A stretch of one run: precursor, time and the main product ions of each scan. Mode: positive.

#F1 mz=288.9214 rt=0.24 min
67.9778 5
80.9485 26
90.9771 100
104.9928 40
120.0037 17
140.0679 5
164.0294 46
168.1103 7
169.9861 35
191.0406 8
191.0768 13
201.1046 5
220.0661 9
220.0868 7
220.9345 23
268.8268 6

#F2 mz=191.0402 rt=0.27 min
62.9825 6
84.0812 1
132.9874 1
134.0188 1
173.0298 22
174.0137 1
174.9976 1
191.0403 100

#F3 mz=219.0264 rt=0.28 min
62.9825 15
80.9484 4
82.9455 100
84.0814 2
86.9935 8
87.9775 7
90.9772 29
159.0506 93
162.0502 8
177.0612 74
202.0559 7
203.0406 8

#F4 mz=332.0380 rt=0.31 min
62.9826 6
80.9486 6
96.9223 8
98.9194 4
126.9437 2
135.0031 3
143.0318 6
152.9596 2
162.0505 5
164.0298 8
164.9195 21
164.9304 4
169.9861 13
181.9858 3
191.0401 12
191.0769 4
211.1053 15
211.9964 100
212.1092 3
212.9996 2
214.0058 8
271.9656 3
288.1556 3
332.0387 20

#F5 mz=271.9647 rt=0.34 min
62.9825 4
80.9484 32
82.9456 17
96.9223 11
98.9193 3
200.0401 2
212.9748 8
212.9992 6
214.0064 100
214.9909 4
215.0105 5
234.9817 7
271.9648 8

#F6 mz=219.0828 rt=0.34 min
56.0504 3
56.9655 2
62.9825 19
84.0452 3
84.0812 4
85.0291 14
86.9935 10
87.9776 11
90.0554 3
98.9758 4
100.9916 4
102.0554 4
104.9928 5
116.9861 3
126.0916 2
128.0710 3
130.0499 4
156.0658 3
159.0506 90
162.0500 14
165.0071 6
172.0970 6
177.0611 78
178.0655 2
183.0177 4
202.0561 4
203.0406 7
219.0829 100

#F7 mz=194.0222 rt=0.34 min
58.0659 3
62.9824 1
80.9484 2
82.9454 3
84.0177 1
84.9599 1
135.0030 26
135.0443 7
135.0531 1
136.0065 3
183.0166 1
188.9245 2
194.0223 100

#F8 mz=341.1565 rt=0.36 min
62.9827 5
80.9483 4
112.0509 100
154.9698 5
164.0294 8
164.9187 28
164.9322 8
191.0392 5
212.9725 7
226.0451 60
280.9616 4

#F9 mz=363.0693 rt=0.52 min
89.0295 1
135.0972 1
142.9385 11
186.1534 2
195.0598 2
243.1207 14
283.1130 5
363.0696 100

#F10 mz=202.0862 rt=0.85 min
156.0807 19
157.0769 3
184.0758 100
185.0789 8
202.0862 50

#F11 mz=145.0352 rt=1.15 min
84.9603 7
97.0081 9
102.9708 2
104.0089 3
118.0654 13
121.9665 6
122.0195 100
145.0354 5

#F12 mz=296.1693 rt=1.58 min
55.9088 6
193.1312 25
236.1369 100
296.1688 74

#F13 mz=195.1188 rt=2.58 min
58.0660 23
84.9604 7
107.0495 6
113.9641 44
119.0008 4
131.9747 36
135.0442 70
136.0475 11
195.1192 100

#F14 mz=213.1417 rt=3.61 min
69.0455 1
84.9602 2
88.0765 2
95.0164 1
102.9278 1
113.0172 2
129.0479 24
131.0274 5
131.9302 1
145.0428 34
147.0219 3
149.9404 4
179.1002 6
195.1314 15
196.1327 2
197.1105 9
213.1417 100

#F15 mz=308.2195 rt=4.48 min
69.0716 6
71.9952 6
75.9378 5
129.8581 7
145.0853 7
162.8575 8
270.3376 7
287.0064 8
299.0109 7
308.2189 100

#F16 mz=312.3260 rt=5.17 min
64.0666 6
65.8971 6
72.0629 6
84.9602 13
192.9108 23
210.9203 7
220.2244 7
248.8999 18
266.9116 15
312.3258 100

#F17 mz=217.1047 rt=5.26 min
134.0690 7
157.0266 16
183.0426 8
217.1048 100

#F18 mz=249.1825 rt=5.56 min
58.0215 6
58.0467 6
66.0796 6
82.0191 7
84.9601 8
192.9112 10
204.9826 8
226.9551 13
249.1827 100

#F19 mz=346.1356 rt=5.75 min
56.9655 14
71.8756 4
108.8457 4
136.9217 10
154.9323 19
172.9429 87
190.9532 100
216.8201 5
323.1192 11
341.1303 64
342.1363 6

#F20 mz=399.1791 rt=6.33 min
77.0344 3
81.0192 6
129.0705 3
142.9387 23
269.8514 4
399.1790 100

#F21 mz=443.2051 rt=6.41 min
69.0539 4
119.0499 4
124.1250 4
142.9390 21
196.9325 4
443.2055 100

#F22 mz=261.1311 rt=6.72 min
57.0552 5
69.0765 6
84.9602 14
104.0128 5
193.8689 6
261.1313 100

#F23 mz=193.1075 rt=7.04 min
53.0101 5
58.0659 34
70.9424 9
75.9227 6
81.0192 34
94.0268 34
109.9571 6
111.9686 56
129.9790 43
133.0652 10
135.0441 100
150.0891 17
169.9498 7

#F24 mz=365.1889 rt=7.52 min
73.0433 5
90.9480 7
188.8971 5
279.1055 22
281.1198 26
283.1353 9
297.1154 15
299.1307 30
300.8679 5
301.1460 100
302.1491 14
319.1569 96
320.1596 10
324.1626 7
337.1673 9
342.1731 10

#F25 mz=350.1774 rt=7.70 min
60.9316 5
204.1994 5
256.0359 6
305.1198 9
307.1364 49
309.1505 100
325.1460 9
327.1614 100
328.1669 8
350.1782 8

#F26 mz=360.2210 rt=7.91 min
57.0663 4
79.0260 5
190.0209 5
281.7977 5
319.1938 71
320.1982 12
337.2054 100
338.2092 10
348.0547 6

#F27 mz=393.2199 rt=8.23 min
149.9992 4
222.9632 4
307.1358 13
309.1510 27
311.1668 12
327.1618 20
328.1811 4
329.1772 100
330.1795 8
347.1874 59
348.1907 5
352.1936 5
365.2000 3
370.2073 4

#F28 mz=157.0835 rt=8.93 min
74.9382 37
92.9485 11
102.0919 20
115.9643 100
133.9748 40
149.1660 6
157.0838 14

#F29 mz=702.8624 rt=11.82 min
75.0766 2
89.9919 3
90.9772 61
126.8696 3
158.9641 67
217.9784 3
226.9515 100
245.8645 3
362.9256 14
462.5035 4
641.1289 4

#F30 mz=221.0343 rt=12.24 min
83.9965 5
84.9604 33
90.9771 6
102.9713 6
154.0291 11
198.0186 100
198.9274 8
221.0344 8

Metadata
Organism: Rattus norvegicus
Instrument: Q Exactive
Material: blood plasma
Time: time point 4
Latitude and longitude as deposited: 42.06 N, 87.67 W
Strain: Sprague Dawley
Extract: methanol-water methanol-water (4:1)
Sleep: ad libitum
Treatment: prebiotic diet (GOS and polydextrose)
Method: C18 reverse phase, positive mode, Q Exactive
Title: ONR Primary - Stool and Plasma
